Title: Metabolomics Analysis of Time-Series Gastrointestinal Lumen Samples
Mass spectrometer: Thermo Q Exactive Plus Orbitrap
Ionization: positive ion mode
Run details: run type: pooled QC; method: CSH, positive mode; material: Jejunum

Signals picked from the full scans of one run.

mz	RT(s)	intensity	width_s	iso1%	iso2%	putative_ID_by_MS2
130.160	10	1.3e6	8	-	-	C8H20N+
130.160	20	1.4e6	6	-	-	C8H20N+
388.183	23	2.9e7	1	-	-
527.161	23	4.9e6	2	22	-
360.152	23	4.4e6	3	13	-
343.125	23	2.1e6	2	-	-
280.140	23	2.0e6	1	-	-
137.046	23	1.6e6	1	-	-
325.114	23	1.5e6	3	13	-
365.107	23	4.0e7	2	14	3
533.328	23	5.7e6	2	30	-
294.156	23	3.7e6	2	-	-
132.077	23	3.2e6	2	-	-
570.312	23	2.8e6	2	34	-	C29H48NO8S+
205.069	24	2.0e7	2	7	-
138.056	24	4.6e6	3	7	-	C7H8NO2+
277.091	24	2.6e6	2	-	-	C9H18NaO8+
297.155	24	2.6e6	1	-	-
245.075	24	1.4e6	2	-	-
203.053	24	1.8e7	2	6	-
245.064	24	3.2e6	1	-	-
413.202	24	2.2e6	2	14	-
371.192	24	2.0e6	2	-	-
291.096	24	1.7e6	2	16	-
280.093	24	1.7e6	2	-	-
155.055	24	1.6e6	2	-	-
219.085	24	1.4e6	2	-	-
136.049	25	6.4e6	2	5	-
226.952	25	2.4e6	1	-	-
140.069	25	2.0e6	2	-	-
236.073	25	2.0e6	2	9	-
160.038	25	1.8e6	2	-	-
130.160	25	1.7e6	5	-	-	C8H20N+
220.120	25	1.6e6	2	-	-
258.111	25	1.5e6	3	9	-
607.384	25	1.5e6	6	34	-
204.124	25	1.3e6	2	-	-
173.079	25	1.6e7	2	6	-
217.105	25	1.3e7	2	9	-
239.150	25	3.0e6	3	10	8
132.102	25	2.6e6	4	7	-
261.132	25	2.1e6	2	-	-
162.113	25	1.9e6	2	-	-
233.080	25	1.4e6	2	-	-
189.053	25	1.3e6	1	-	-
195.124	25	9.0e6	3	9	-
151.097	25	4.2e6	3	6	-
166.087	25	2.3e6	5	11	-	C9H12NO2+
168.124	25	1.3e6	3	-	-
538.283	26	1.7e6	2	27	-
152.071	27	3.5e7	4	10	-	C8H10NO2+
533.328	27	2.0e7	2	29	5
498.291	27	4.1e6	3	26	-
570.312	27	3.3e6	2	33	7	C29H48NO8S+
516.301	27	3.3e6	3	30	-
480.280	27	2.3e6	3	27	-
462.269	27	1.6e6	2	31	-
130.160	27	2.6e7	2	8	-	C8H20N+
227.176	27	6.7e6	2	13	-
195.089	27	2.7e6	2	-	-
269.137	27	2.1e6	2	13	-
453.346	27	1.6e6	2	26	-
198.150	28	1.9e6	3	12	-
229.145	28	1.7e6	4	11	-
216.160	28	1.3e6	3	-	-
182.191	28	2.8e6	3	12	-
517.333	29	5.5e7	2	30	5
464.285	29	5.3e7	2	29	3
482.296	29	2.1e7	2	28	3
212.166	29	1.2e7	2	14	-	C12H22NO2+
230.176	29	7.7e6	2	-	-	C12H24NO3+
999.606	29	5.2e6	2	65	26
545.364	29	4.9e6	2	30	5
275.234	29	3.5e6	2	15	-	C14H31N2O3+
522.288	29	2.8e6	3	32	-
184.170	29	1.7e6	2	-	-
166.160	29	1.7e6	2	-	-
251.186	29	1.5e6	2	-	-
252.158	29	1.5e6	2	-	-
302.234	29	2.7e6	2	19	-
271.155	29	2.1e6	2	16	-
180.103	29	1.9e6	2	-	-
397.308	29	1.7e6	2	19	-
200.165	29	1.4e6	3	-	-
382.245	29	1.4e6	2	-	-
500.306	30	3.7e7	2	30	3
216.197	30	3.5e6	2	-	-
334.224	30	2.7e6	2	19	-
306.192	30	2.3e6	3	15	-
289.250	30	2.8e7	2	16	1	C15H33N2O3+
432.313	30	4.8e6	2	30	-
207.160	30	2.8e6	2	-	-
450.323	30	2.8e6	2	-	-
226.181	30	9.9e7	1	14	1
244.192	30	6.7e7	1	14	1	C13H26NO3+
266.174	30	1.3e7	1	15	-
180.175	30	6.2e6	1	13	-
575.375	30	5.5e6	1	33	-
414.302	30	4.4e6	2	30	-
965.618	30	3.2e6	1	60	23
208.170	30	2.4e6	2	17	-
509.358	30	2.2e6	1	-	-
163.149	30	2.0e6	2	-	-
314.234	30	1.5e6	2	19	-
181.159	30	1.4e6	2	-	-
466.318	31	1.8e8	2	30	5
448.307	31	4.9e7	2	28	3	C26H42NO5+
483.345	31	4.8e7	2	28	6	C26H47N2O6+
948.656	31	4.5e7	1	60	19
430.297	31	4.1e7	2	29	-	C26H40NO4+
953.612	31	3.5e7	2	58	17	C52H86N2NaO12+
931.630	31	2.5e7	1	58	20	C52H87N2O12+
412.286	31	1.6e7	2	29	1	C26H38NO3+
141.001	31	3.8e6	14	-	-
214.181	31	3.3e6	2	13	-
969.583	31	2.0e6	2	53	-
731.485	31	1.9e6	1	41	-
709.503	31	1.6e6	1	-	-
511.376	31	1.3e7	2	32	6
488.300	31	8.7e6	2	28	6	C26H43NNaO6+
510.356	31	2.1e6	2	-	-
975.594	31	1.8e6	2	54	-
358.260	31	5.0e6	2	20	-
328.250	33	2.2e6	2	19	-
228.197	34	1.0e7	4	13	1	C13H26NO2+
273.255	34	4.2e6	3	15	-
534.348	34	2.1e6	2	32	-	C27H52NO7S+
250.179	34	1.9e6	3	14	-
212.021	34	1.5e6	2	-	-
130.160	34	1.3e6	4	-	-	C8H20N+
466.301	34	2.3e6	2	29	-	C26H44NO4S+
501.338	34	1.8e6	2	28	-
439.355	34	1.4e6	2	27	-	C25H47N2O4+
387.182	36	1.0e7	2	24	4	C22H27O6+
404.208	36	9.6e6	2	24	3	C22H30NO6+
272.223	36	4.6e6	2	16	-
254.212	36	4.5e6	2	-	-
317.281	36	2.0e6	2	-	-
379.297	36	4.3e6	2	23	-	C22H39N2O3+
432.312	36	2.3e8	2	29	5
414.302	36	1.7e8	2	29	4	C26H40NO3+
899.639	36	8.0e7	2	54	19	C52H87N2O10+
467.350	36	4.3e7	2	31	6	C26H47N2O5+
921.621	36	4.0e7	2	60	-	C52H86N2NaO10+
472.305	36	3.5e7	2	28	5
495.381	36	3.1e7	4	30	6	C28H51N2O5+
494.361	36	6.9e6	4	23	-
916.667	36	3.3e6	2	62	16	C52H90N3O10+
488.279	36	2.2e6	2	26	-
508.376	36	1.9e6	2	27	-
924.631	36	1.9e6	2	-	-
339.270	36	1.7e6	2	27	-
481.365	36	1.3e6	2	24	-
453.370	37	8.6e6	2	30	-	C26H49N2O4+
342.265	37	3.7e6	2	21	-	CAR 12:1, C19H35NO4 [M+H]+
304.177	37	2.9e6	2	23	-
493.363	37	2.9e6	2	-	-
141.001	38	3.7e6	24	-	-
516.439	38	1.7e6	1	-	-
343.297	38	2.2e6	2	-	-	C19H39N2O3+
450.323	38	2.0e8	2	30	5	C26H44NO5+
921.621	38	5.0e7	2	57	19	C52H86N2NaO10+
900.643	38	1.8e7	2	-	-
916.666	38	2.4e6	2	-	-	C52H90N3O10+
937.588	38	1.6e6	2	53	22
158.154	39	2.9e7	2	10	-
263.083	39	1.9e6	2	16	-
426.323	39	1.5e6	3	30	-	C24H44NO5+
386.291	39	4.4e6	2	21	-	C21H40NO5+
225.197	39	2.2e6	2	16	-	C13H24N2O [M+H]+
130.160	40	1.3e6	7	-	-	C8H20N+
368.281	41	2.5e6	2	25	-	CAR 14:2, C21H37NO4 [M+H]+
356.281	42	5.4e6	2	22	3	CAR 13:1, C20H37NO4 [M+H]+
274.275	42	2.0e6	2	19	-
382.297	42	2.1e6	2	23	-	CAR 15:2, C22H39NO4 [M+H]+
257.223	42	1.5e6	2	13	-
344.281	42	1.4e6	2	19	-
341.281	44	5.5e7	2	21	2
428.386	44	2.9e6	2	24	-	C24H50N3O3+
442.402	44	2.4e6	2	25	-
214.253	45	6.3e6	2	15	-
358.297	46	1.3e7	2	21	-	CAR 13:0, C20H39NO4 [M+H]+
370.297	46	9.5e6	2	23	-	CAR 14:1, C21H39NO4 [M+H]+
542.327	46	7.0e6	1	31	7	LPC 20:5, C28H48NO7P [M+H]+
518.326	46	5.2e6	1	27	4	LPC 18:3, C26H48NO7P [M+H]+
694.404	46	4.0e6	1	34	-
360.313	46	3.6e6	1	21	-
478.295	46	2.6e6	2	27	-
412.308	46	2.4e6	2	29	-
230.249	46	2.0e6	1	17	-
332.281	46	1.8e6	1	-	-	C18H38NO4+
394.297	46	1.7e6	2	23	-
468.311	46	1.7e6	1	24	-
376.307	46	1.3e6	1	-	-
370.297	51	1.7e6	4	21	-	CAR 14:1, C21H39NO4 [M+H]+
130.160	52	1.4e6	9	-	-	C8H20N+
542.327	52	1.7e6	7	36	7	LPC 20:5, C28H48NO7P [M+H]+
518.326	55	4.8e6	6	29	6	LPC 18:3, C26H48NO7P [M+H]+
468.311	56	5.5e6	4	23	4	LPC 14:0, C22H46NO7P [M+H]+
304.301	62	1.8e6	3	23	-	C21H38N [M]+
